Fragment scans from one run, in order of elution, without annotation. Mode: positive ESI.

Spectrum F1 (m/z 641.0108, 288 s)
161.132 , 365
219.136 , 378
264.025 , 446
396.894 , 406
435.862 , 432
455.983 , 487
474.409 , 378
505.768 , 419
532.882 , 446
582.011 , 446
602.017 , 1000
602.074 , 392
622.030 , 406
641.005 , 608

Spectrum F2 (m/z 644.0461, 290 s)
118.000 , 216
193.037 , 202
291.940 , 194
310.995 , 194
373.963 , 298
434.829 , 246
440.820 , 246
479.988 , 224
495.781 , 231
518.019 , 284
602.012 , 1000
623.447 , 209
641.002 , 664
642.324 , 246

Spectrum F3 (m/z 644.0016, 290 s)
136.007 , 69
196.017 , 69
218.872 , 74
304.967 , 67
331.214 , 105
356.826 , 81
464.987 , 74
483.063 , 78
577.228 , 65
602.015 , 128
620.482 , 65
623.023 , 85
641.510 , 107
644.008 , 1000

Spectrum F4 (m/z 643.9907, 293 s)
107.086 , 341
133.095 , 459
152.145 , 353
230.995 , 400
246.931 , 329
309.135 , 306
366.053 , 329
420.088 , 329
451.014 , 306
456.004 , 329
524.000 , 318
578.568 , 447
602.030 , 1000
635.356 , 353

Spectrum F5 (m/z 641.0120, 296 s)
99.989 , 787
131.003 , 681
189.012 , 638
312.981 , 553
338.113 , 575
341.022 , 575
396.830 , 745
430.221 , 638
500.003 , 575
564.933 , 575
600.042 , 660
602.015 , 1000
611.044 , 596
638.051 , 745

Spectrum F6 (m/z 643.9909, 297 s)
215.114 , 315
301.105 , 218
339.113 , 242
352.915 , 258
404.932 , 282
489.952 , 234
528.870 , 226
543.609 , 266
547.033 , 274
574.021 , 226
601.041 , 298
602.031 , 645
623.055 , 315
641.014 , 1000

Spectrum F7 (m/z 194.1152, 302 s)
95.049 , 98
121.029 , 73
123.083 , 137
125.968 , 55
135.044 , 216
144.997 , 55
149.086 , 55
152.968 , 96
167.071 , 1000
176.068 , 59
177.089 , 71
177.128 , 82
188.996 , 61
194.118 , 629

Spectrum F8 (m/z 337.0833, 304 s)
83.049 , 702
146.867 , 490
163.977 , 575
166.975 , 681
177.011 , 511
179.148 , 894
185.081 , 490
227.930 , 745
249.193 , 681
251.074 , 553
286.074 , 1000
286.101 , 617
322.202 , 553
335.223 , 723

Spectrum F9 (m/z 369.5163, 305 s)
194.999 , 395
213.041 , 372
229.925 , 604
243.938 , 430
247.929 , 384
269.937 , 430
282.104 , 372
323.345 , 337
328.001 , 372
349.010 , 604
350.021 , 558
356.019 , 349
358.005 , 1000
360.009 , 523

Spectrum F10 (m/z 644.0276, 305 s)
84.083 , 312
181.081 , 323
216.907 , 292
233.069 , 469
308.984 , 271
348.699 , 323
450.039 , 312
515.389 , 458
556.869 , 292
602.027 , 1000
618.979 , 281
622.029 , 354
623.032 , 396
640.999 , 1000

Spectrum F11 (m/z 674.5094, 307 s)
214.910 , 849
260.889 , 788
329.927 , 1000
364.863 , 970
384.176 , 909
397.157 , 727
414.233 , 727
475.996 , 758
499.213 , 818
538.270 , 879
583.224 , 818
635.013 , 788
640.985 , 879
674.500 , 849

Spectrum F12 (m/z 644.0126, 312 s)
159.006 , 58
186.961 , 52
247.887 , 62
299.711 , 71
301.961 , 54
303.131 , 58
432.181 , 75
475.045 , 52
495.970 , 52
586.252 , 73
602.018 , 107
605.032 , 77
640.997 , 185
644.011 , 1000

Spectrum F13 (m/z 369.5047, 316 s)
149.947 , 376
161.135 , 353
177.015 , 577
247.932 , 1000
253.943 , 376
269.932 , 682
283.030 , 518
293.069 , 424
313.956 , 518
349.004 , 812
353.954 , 518
358.005 , 541
360.015 , 353
367.003 , 388

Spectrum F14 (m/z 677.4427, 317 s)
195.088 , 110
321.906 , 88
398.075 , 91
426.955 , 107
537.493 , 136
538.522 , 101
567.891 , 94
603.331 , 88
615.383 , 94
642.032 , 91
644.035 , 88
650.028 , 117
655.171 , 84
677.450 , 1000

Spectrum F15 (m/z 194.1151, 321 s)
89.060 , 109
97.105 , 66
105.077 , 162
135.044 , 544
152.085 , 66
153.102 , 63
157.016 , 99
166.097 , 116
170.078 , 122
177.018 , 69
194.117 , 1000

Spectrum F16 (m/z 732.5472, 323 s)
115.041 , 878
205.866 , 805
297.965 , 708
307.004 , 829
339.096 , 878
391.437 , 829
413.024 , 805
474.099 , 683
547.798 , 756
602.277 , 1000
603.221 , 634
610.262 , 659
622.039 , 756
732.556 , 902

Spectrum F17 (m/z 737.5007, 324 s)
99.910 , 35
180.886 , 25
274.731 , 25
364.014 , 23
382.996 , 23
413.032 , 29
417.132 , 28
429.079 , 27
467.184 , 26
623.045 , 27
658.410 , 25
682.984 , 45
689.092 , 23
737.505 , 1000

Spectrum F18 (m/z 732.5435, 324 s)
117.092 , 1000
159.007 , 652
180.948 , 717
222.008 , 543
278.956 , 522
288.810 , 543
288.920 , 652
378.926 , 804
471.979 , 543
543.303 , 543
629.511 , 761
640.968 , 565
703.091 , 587
725.649 , 609

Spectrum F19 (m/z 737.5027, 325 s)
156.073 , 19
184.072 , 41
258.139 , 17
308.953 , 17
515.946 , 17
607.827 , 17
621.952 , 18
622.027 , 20
643.999 , 17
659.968 , 17
683.017 , 19
733.483 , 18
734.566 , 16
737.502 , 1000

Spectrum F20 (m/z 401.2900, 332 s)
133.968 , 126
151.980 , 67
179.995 , 81
247.081 , 76
257.011 , 69
289.943 , 64
351.963 , 71
378.003 , 74
380.029 , 76
380.277 , 81
389.004 , 69
391.013 , 145
399.303 , 86
401.286 , 1000

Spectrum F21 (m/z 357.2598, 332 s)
177.006 , 55
179.971 , 67
215.961 , 84
239.139 , 67
272.800 , 79
290.085 , 67
296.239 , 81
298.022 , 81
337.082 , 79
341.251 , 100
355.036 , 69
355.169 , 74
355.283 , 108
357.261 , 1000

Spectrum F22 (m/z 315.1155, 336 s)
82.074 , 67
105.031 , 164
106.038 , 73
136.006 , 73
149.061 , 1000
150.061 , 111
189.054 , 79
195.018 , 70
196.880 , 106
221.182 , 79
227.928 , 67
292.939 , 97
299.181 , 67
313.227 , 100

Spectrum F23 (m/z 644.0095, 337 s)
133.093 , 97
177.109 , 95
257.031 , 100
263.078 , 117
267.938 , 72
268.845 , 72
292.999 , 97
399.217 , 83
469.451 , 77
481.091 , 97
596.759 , 66
604.241 , 69
614.148 , 117
644.013 , 1000

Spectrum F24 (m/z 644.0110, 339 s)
156.048 , 72
173.020 , 72
279.079 , 65
296.981 , 72
361.023 , 65
408.099 , 80
487.050 , 67
490.106 , 90
518.781 , 65
555.220 , 80
602.010 , 77
607.893 , 65
622.765 , 70
644.014 , 1000

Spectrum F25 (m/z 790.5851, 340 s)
117.089 , 509
165.092 , 509
168.029 , 830
170.020 , 491
182.128 , 547
184.075 , 1000
513.998 , 472
621.167 , 472
667.908 , 509
718.413 , 491
747.965 , 472
773.572 , 491
787.684 , 811
787.840 , 528

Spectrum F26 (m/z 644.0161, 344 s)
140.998 , 81
224.924 , 57
228.968 , 59
244.907 , 92
354.872 , 57
395.680 , 57
453.102 , 59
511.749 , 73
519.259 , 59
528.242 , 59
555.251 , 70
602.031 , 112
642.503 , 86
644.007 , 1000

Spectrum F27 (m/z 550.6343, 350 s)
156.012 , 35
209.003 , 46
248.960 , 38
281.017 , 34
298.302 , 44
298.349 , 121
299.355 , 41
428.813 , 47
444.049 , 47
475.989 , 60
490.476 , 37
500.027 , 35
548.054 , 75
550.626 , 1000

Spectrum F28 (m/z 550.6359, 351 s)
86.099 , 69
136.003 , 50
172.992 , 50
186.997 , 58
250.981 , 50
262.003 , 50
298.347 , 281
337.091 , 62
376.457 , 54
474.880 , 54
477.023 , 56
498.950 , 71
529.095 , 63
550.628 , 1000

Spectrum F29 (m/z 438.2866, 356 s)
95.090 , 58
99.982 , 58
101.023 , 78
117.093 , 64
117.883 , 75
192.887 , 64
310.031 , 64
329.174 , 61
382.876 , 122
413.039 , 89
415.122 , 55
418.255 , 58
435.802 , 108
438.286 , 1000

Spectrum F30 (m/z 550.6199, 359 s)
80.949 , 43
125.991 , 41
157.069 , 41
177.118 , 50
215.025 , 64
249.117 , 41
281.032 , 50
297.009 , 44
329.135 , 52
349.011 , 41
508.254 , 46
548.047 , 46
548.297 , 83
550.627 , 1000

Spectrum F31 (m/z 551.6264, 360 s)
191.919 , 478
222.936 , 348
260.037 , 348
298.349 , 1000
308.932 , 551
313.326 , 420
332.218 , 377
372.188 , 391
391.831 , 362
411.070 , 420
481.055 , 348
509.097 , 348
529.971 , 348
548.314 , 623

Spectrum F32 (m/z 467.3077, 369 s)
81.063 , 69
117.092 , 96
151.987 , 54
154.929 , 65
157.101 , 59
179.019 , 67
189.009 , 54
257.150 , 56
318.881 , 50
337.016 , 50
401.247 , 52
415.020 , 69
464.302 , 117
467.309 , 1000

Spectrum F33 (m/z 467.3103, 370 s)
104.107 , 59
117.095 , 88
142.934 , 59
170.903 , 62
173.043 , 65
186.126 , 129
191.011 , 85
207.004 , 59
266.943 , 67
331.217 , 62
348.771 , 75
419.171 , 67
464.789 , 124
467.308 , 1000

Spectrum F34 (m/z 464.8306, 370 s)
110.975 , 946
111.032 , 973
117.091 , 676
188.920 , 703
203.108 , 703
203.129 , 1000
215.141 , 703
233.199 , 811
282.094 , 784
417.043 , 811
429.263 , 703
431.883 , 865
443.220 , 730
444.796 , 730

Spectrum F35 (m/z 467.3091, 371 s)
117.092 , 154
177.017 , 67
185.016 , 79
258.921 , 59
313.040 , 59
329.950 , 51
331.969 , 49
367.773 , 48
401.241 , 48
416.231 , 49
441.330 , 48
464.291 , 85
464.801 , 72
467.308 , 1000

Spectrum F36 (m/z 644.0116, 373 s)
176.026 , 65
226.955 , 50
243.210 , 50
267.970 , 60
269.075 , 88
316.982 , 67
348.834 , 54
467.028 , 54
471.836 , 54
476.505 , 75
498.765 , 88
558.921 , 60
618.122 , 78
644.012 , 1000

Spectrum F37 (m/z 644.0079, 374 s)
153.122 , 45
171.003 , 50
213.143 , 63
298.264 , 62
330.948 , 41
341.026 , 51
418.183 , 44
501.101 , 41
525.100 , 50
543.240 , 50
552.997 , 42
640.399 , 45
641.032 , 50
644.004 , 1000

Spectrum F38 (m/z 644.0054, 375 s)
83.088 , 108
99.983 , 71
109.025 , 100
157.116 , 71
169.050 , 71
183.026 , 74
184.070 , 71
243.027 , 77
482.530 , 88
562.949 , 74
602.012 , 108
624.879 , 77
640.488 , 80
644.010 , 1000

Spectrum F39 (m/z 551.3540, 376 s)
115.071 , 162
172.886 , 162
207.998 , 212
232.060 , 188
298.347 , 325
327.985 , 219
345.228 , 162
466.952 , 162
467.245 , 219
501.439 , 169
532.401 , 344
535.381 , 175
549.356 , 162
551.348 , 1000

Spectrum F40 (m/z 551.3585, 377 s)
121.061 , 394
228.038 , 298
299.362 , 245
339.189 , 266
368.327 , 351
461.682 , 287
481.510 , 277
487.317 , 287
487.514 , 330
506.917 , 309
519.011 , 457
528.187 , 319
548.300 , 500
551.353 , 1000

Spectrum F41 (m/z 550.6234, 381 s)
172.999 , 39
194.999 , 42
298.345 , 59
313.949 , 36
319.227 , 42
347.080 , 36
363.264 , 39
369.338 , 44
370.890 , 40
395.985 , 47
501.692 , 35
518.536 , 37
548.284 , 112
550.630 , 1000

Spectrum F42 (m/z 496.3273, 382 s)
106.051 , 139
151.096 , 64
164.954 , 75
213.113 , 67
271.071 , 77
353.305 , 147
359.932 , 62
371.242 , 62
430.945 , 62
435.249 , 67
446.518 , 64
490.085 , 59
493.330 , 75
496.329 , 1000

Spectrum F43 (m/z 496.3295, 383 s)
81.031 , 67
117.088 , 106
186.120 , 59
204.108 , 56
233.173 , 51
313.272 , 93
340.729 , 52
352.273 , 62
437.136 , 54
441.917 , 52
451.036 , 57
493.324 , 116
493.829 , 100
496.332 , 1000

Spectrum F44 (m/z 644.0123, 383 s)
205.003 , 95
218.942 , 88
242.959 , 143
313.272 , 85
337.102 , 143
364.277 , 102
369.126 , 88
373.110 , 92
383.929 , 126
436.823 , 109
450.868 , 95
492.159 , 85
621.068 , 95
644.011 , 1000

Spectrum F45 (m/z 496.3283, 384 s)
81.030 , 402
98.104 , 348
117.091 , 1000
133.084 , 294
215.136 , 424
262.101 , 315
289.130 , 359
324.251 , 337
391.217 , 304
443.153 , 294
465.840 , 315
484.036 , 337
493.334 , 652
493.818 , 315

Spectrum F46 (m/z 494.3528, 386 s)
81.031 , 521
99.076 , 542
155.009 , 1000
198.938 , 604
212.929 , 542
215.021 , 646
267.266 , 563
273.190 , 604
296.902 , 542
307.142 , 687
318.232 , 604
393.014 , 583
421.482 , 625
452.023 , 687

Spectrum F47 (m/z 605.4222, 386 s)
104.107 , 72
128.953 , 86
154.936 , 86
208.933 , 89
243.207 , 65
338.091 , 76
399.028 , 72
460.309 , 103
460.664 , 100
564.228 , 72
569.021 , 110
582.975 , 82
603.288 , 103
605.426 , 1000

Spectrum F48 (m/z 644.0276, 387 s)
89.061 , 1000
139.061 , 647
195.976 , 588
274.917 , 588
281.037 , 549
285.239 , 588
290.003 , 628
300.906 , 628
365.136 , 549
447.989 , 706
484.854 , 510
511.004 , 530
627.469 , 824
627.750 , 549

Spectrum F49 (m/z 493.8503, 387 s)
81.033 , 946
84.075 , 703
89.062 , 919
120.967 , 892
134.097 , 730
155.008 , 838
162.137 , 892
186.108 , 838
195.115 , 1000
199.139 , 811
282.172 , 730
389.248 , 757
464.017 , 838
488.293 , 784

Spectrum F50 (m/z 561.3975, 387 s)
184.164 , 70
247.062 , 70
259.975 , 67
268.042 , 85
314.005 , 76
320.886 , 73
354.864 , 73
368.738 , 98
395.213 , 107
415.950 , 82
456.266 , 79
541.395 , 73
558.680 , 70
561.398 , 1000

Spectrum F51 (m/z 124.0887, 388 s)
90.947 , 68
97.064 , 47
124.085 , 1000

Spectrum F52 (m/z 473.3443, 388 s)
79.065 , 80
99.078 , 59
111.128 , 87
117.090 , 214
137.112 , 73
175.135 , 64
176.136 , 77
217.059 , 59
233.178 , 89
273.037 , 68
297.993 , 77
324.157 , 73
439.116 , 59
473.344 , 1000

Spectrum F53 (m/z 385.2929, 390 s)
137.054 , 64
177.056 , 96
218.127 , 73
255.202 , 80
257.000 , 83
267.058 , 86
271.886 , 86
324.326 , 73
333.307 , 64
340.995 , 67
361.982 , 70
373.227 , 105
383.270 , 64
385.296 , 1000

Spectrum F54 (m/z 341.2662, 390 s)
86.097 , 54
123.126 , 73
178.974 , 62
184.073 , 95
195.023 , 46
212.998 , 46
227.086 , 54
247.230 , 52
254.952 , 50
264.293 , 50
267.126 , 62
324.917 , 68
339.392 , 50
341.267 , 1000

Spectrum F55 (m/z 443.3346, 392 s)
107.084 , 44
197.080 , 62
259.000 , 41
262.139 , 59
297.087 , 59
338.356 , 52
351.118 , 85
367.106 , 52
376.173 , 62
382.866 , 62
387.136 , 57
419.101 , 47
441.149 , 62
443.337 , 1000

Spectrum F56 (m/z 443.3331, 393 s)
91.061 , 78
191.112 , 69
218.160 , 88
229.931 , 67
256.953 , 55
257.108 , 53
340.005 , 51
374.999 , 51
417.179 , 51
418.456 , 53
422.494 , 92
427.240 , 51
441.251 , 53
443.333 , 1000

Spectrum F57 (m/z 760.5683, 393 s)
184.072 , 1000
185.081 , 51
291.038 , 85
323.989 , 47
330.951 , 44
447.829 , 44
475.186 , 73
533.110 , 45
624.776 , 62
655.023 , 45
660.864 , 67
728.527 , 45
758.575 , 49
758.723 , 55

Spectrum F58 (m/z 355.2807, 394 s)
83.023 , 67
85.101 , 85
131.091 , 71
151.114 , 71
157.080 , 54
163.074 , 91
177.024 , 67
312.749 , 60
314.309 , 94
332.303 , 112
333.007 , 67
338.347 , 91
353.252 , 105
355.282 , 1000

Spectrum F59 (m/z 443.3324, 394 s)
150.986 , 50
170.039 , 88
172.963 , 53
274.132 , 69
286.986 , 58
313.197 , 50
324.197 , 96
395.156 , 53
409.077 , 53
412.215 , 72
431.278 , 72
441.248 , 64
441.327 , 64
443.334 , 1000

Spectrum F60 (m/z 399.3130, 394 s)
154.963 , 60
199.069 , 77
219.017 , 72
247.928 , 63
258.043 , 80
267.947 , 60
279.237 , 82
295.969 , 63
339.222 , 58
343.187 , 77
356.992 , 82
379.010 , 75
390.049 , 94
399.310 , 1000

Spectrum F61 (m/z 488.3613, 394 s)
117.090 , 126
163.040 , 141
173.021 , 151
226.948 , 141
249.017 , 121
250.188 , 136
251.088 , 182
269.702 , 126
374.856 , 167
381.783 , 146
409.944 , 162
412.934 , 126
453.672 , 157
488.362 , 1000

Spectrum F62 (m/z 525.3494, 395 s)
98.983 , 87
99.988 , 68
106.049 , 157
128.953 , 66
328.204 , 66
341.307 , 619
342.301 , 81
421.292 , 145
457.154 , 83
492.553 , 70
508.302 , 130
509.399 , 180
522.596 , 145
525.350 , 1000

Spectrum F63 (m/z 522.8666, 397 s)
99.115 , 216
117.089 , 396
133.085 , 223
151.154 , 245
175.133 , 259
179.946 , 237
186.121 , 396
197.031 , 259
203.106 , 273
275.058 , 252
339.285 , 288
341.301 , 1000
508.297 , 309
514.882 , 403

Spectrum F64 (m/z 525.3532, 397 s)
106.050 , 68
117.091 , 61
133.075 , 41
173.021 , 28
260.052 , 33
339.295 , 33
341.305 , 223
342.312 , 104
421.273 , 53
509.415 , 32
510.395 , 29
522.598 , 41
523.607 , 34
525.353 , 1000

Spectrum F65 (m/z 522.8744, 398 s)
99.010 , 171
101.059 , 177
106.051 , 200
117.075 , 188
133.087 , 294
151.147 , 194
176.140 , 165
186.121 , 235
244.168 , 171
320.882 , 194
341.304 , 1000
406.688 , 200
456.771 , 229
510.183 , 218

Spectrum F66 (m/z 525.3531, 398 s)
88.039 , 51
106.048 , 52
117.088 , 37
173.025 , 32
341.270 , 29
341.306 , 200
342.303 , 36
401.656 , 34
421.282 , 45
509.408 , 46
522.342 , 39
522.601 , 51
523.599 , 51
525.350 , 1000

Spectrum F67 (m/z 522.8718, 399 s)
95.084 , 367
117.088 , 612
173.021 , 388
177.113 , 326
189.001 , 275
313.192 , 306
331.252 , 347
339.283 , 581
341.306 , 1000
356.886 , 337
412.295 , 275
421.269 , 602
509.413 , 265
520.327 , 316

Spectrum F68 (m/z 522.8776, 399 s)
115.076 , 256
117.092 , 504
164.926 , 380
186.128 , 298
211.057 , 264
214.045 , 264
242.041 , 281
244.161 , 256
255.155 , 289
313.061 , 306
339.284 , 314
341.306 , 1000
354.295 , 479
509.385 , 264

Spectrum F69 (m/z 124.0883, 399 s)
79.046 , 43
116.970 , 93
124.085 , 1000

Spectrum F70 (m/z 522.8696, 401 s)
88.040 , 197
133.088 , 239
167.090 , 170
173.020 , 202
186.119 , 147
255.158 , 174
281.323 , 174
327.198 , 161
339.292 , 275
341.277 , 142
341.306 , 1000
448.282 , 147
462.238 , 179
509.411 , 257

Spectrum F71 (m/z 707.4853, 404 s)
144.951 , 55
166.122 , 70
184.074 , 1000
185.076 , 158
244.781 , 68
293.260 , 57
332.919 , 48
454.020 , 50
489.769 , 70
566.555 , 79
567.547 , 83
704.472 , 53
704.573 , 151
707.495 , 425

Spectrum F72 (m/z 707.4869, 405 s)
184.072 , 1000
186.075 , 93
281.297 , 93
341.996 , 115
564.502 , 115
566.438 , 115
566.554 , 446
567.559 , 115
637.515 , 90
644.000 , 125
666.536 , 83
704.570 , 154
705.595 , 144
707.490 , 567

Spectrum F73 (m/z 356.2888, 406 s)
119.075 , 698
131.089 , 679
140.998 , 585
147.069 , 717
171.003 , 453
185.057 , 490
200.940 , 641
214.900 , 434
314.333 , 377
331.298 , 1000
332.854 , 415
337.204 , 415
339.289 , 453
339.338 , 453

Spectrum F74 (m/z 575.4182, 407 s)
201.125 , 76
205.130 , 74
299.200 , 65
311.890 , 104
373.121 , 76
385.673 , 74
401.767 , 68
438.092 , 74
449.004 , 74
457.029 , 71
573.350 , 90
573.526 , 95
573.796 , 101
575.410 , 1000

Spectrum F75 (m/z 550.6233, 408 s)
75.045 , 25
170.080 , 24
197.149 , 28
236.086 , 35
264.185 , 26
276.946 , 25
288.249 , 27
289.935 , 24
298.345 , 98
299.357 , 38
369.325 , 25
392.416 , 24
427.816 , 31
550.629 , 1000

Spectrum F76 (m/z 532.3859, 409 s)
108.088 , 188
117.092 , 1000
135.104 , 174
166.128 , 228
174.117 , 195
175.133 , 255
179.106 , 195
224.166 , 262
233.178 , 369
262.922 , 168
336.379 , 188
391.786 , 221
474.290 , 174
502.296 , 154

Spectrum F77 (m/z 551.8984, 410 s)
117.092 , 1000
144.078 , 403
181.019 , 351
186.122 , 975
188.958 , 416
215.148 , 585
298.343 , 676
364.219 , 377
401.074 , 390
476.277 , 377
486.353 , 416
492.133 , 468
548.908 , 507
549.302 , 403

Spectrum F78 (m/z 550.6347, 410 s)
81.032 , 35
101.058 , 38
117.088 , 85
118.095 , 56
130.051 , 33
213.977 , 35
215.146 , 39
233.179 , 38
298.345 , 68
302.203 , 34
331.181 , 34
543.880 , 35
548.297 , 51
550.627 , 1000

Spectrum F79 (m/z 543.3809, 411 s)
81.030 , 325
85.102 , 103
99.082 , 216
117.092 , 1000
157.101 , 109
175.131 , 275
186.123 , 575
215.145 , 481
233.176 , 175
291.217 , 184
415.040 , 122
537.826 , 112
540.534 , 106
541.530 , 112

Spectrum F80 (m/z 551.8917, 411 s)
99.079 , 291
146.113 , 327
151.152 , 345
175.133 , 1000
216.060 , 309
298.341 , 545
417.005 , 273
462.272 , 273
505.317 , 282
517.270 , 273
525.058 , 282
535.617 , 363
543.384 , 318
549.377 , 318

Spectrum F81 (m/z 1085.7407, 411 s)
113.000 , 969
175.145 , 844
209.156 , 750
278.871 , 750
281.056 , 750
366.194 , 844
443.757 , 782
464.175 , 844
806.230 , 782
927.791 , 844
957.073 , 875
982.980 , 1000
1016.973 , 782
1070.160 , 875

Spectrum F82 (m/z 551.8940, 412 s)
118.095 , 459
166.894 , 195
175.131 , 434
186.128 , 585
215.145 , 478
233.177 , 208
273.186 , 264
296.333 , 396
298.349 , 1000
385.285 , 315
412.097 , 264
414.887 , 201
429.293 , 315
462.274 , 252

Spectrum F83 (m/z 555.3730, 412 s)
118.096 , 145
173.016 , 145
198.971 , 118
204.169 , 182
234.887 , 123
298.351 , 136
357.183 , 118
420.742 , 150
550.102 , 123
551.630 , 118
552.641 , 427
553.372 , 136
553.627 , 209
555.366 , 1000

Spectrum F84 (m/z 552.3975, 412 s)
117.091 , 95
175.139 , 61
186.122 , 97
202.002 , 40
244.165 , 55
273.187 , 97
298.347 , 100
509.295 , 42
550.626 , 1000

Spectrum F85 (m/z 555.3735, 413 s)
89.061 , 81
117.093 , 100
173.029 , 84
186.883 , 81
269.239 , 94
299.347 , 94
371.434 , 81
438.916 , 100
448.295 , 104
477.210 , 100
512.526 , 107
551.631 , 168
553.281 , 120
555.375 , 1000

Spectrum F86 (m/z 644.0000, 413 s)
80.946 , 702
223.141 , 702
264.265 , 594
339.885 , 702
428.842 , 622
507.766 , 622
514.211 , 648
555.285 , 622
566.867 , 594
582.557 , 1000
596.008 , 757
596.758 , 892
599.994 , 594
627.434 , 648

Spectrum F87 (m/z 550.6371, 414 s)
86.095 , 24
117.088 , 48
186.124 , 35
244.167 , 44
291.212 , 30
298.343 , 88
299.346 , 25
341.304 , 24
461.266 , 28
511.098 , 25
546.753 , 22
548.295 , 37
548.353 , 29
550.630 , 1000

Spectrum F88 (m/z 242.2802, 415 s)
88.076 , 869
187.144 , 913
237.923 , 1000

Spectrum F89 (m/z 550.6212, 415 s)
125.142 , 518
127.041 , 464
155.068 , 429
215.148 , 482
226.174 , 518
233.175 , 464
285.921 , 518
298.351 , 1000
369.355 , 482
430.819 , 464
493.195 , 554
548.304 , 679
548.356 , 447
548.862 , 661

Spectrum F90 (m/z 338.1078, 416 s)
80.949 , 657
162.008 , 629
163.093 , 629
165.097 , 629
194.057 , 629
197.869 , 1000
209.088 , 772
242.999 , 486
252.982 , 486
296.939 , 629
308.895 , 457
320.748 , 686
321.160 , 971

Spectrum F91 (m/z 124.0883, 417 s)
83.060 , 43
84.047 , 49
95.083 , 49
124.087 , 1000

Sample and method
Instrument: impact
Run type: blank
Method: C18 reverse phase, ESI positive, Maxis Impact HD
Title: Malawi Legume Study
Accession: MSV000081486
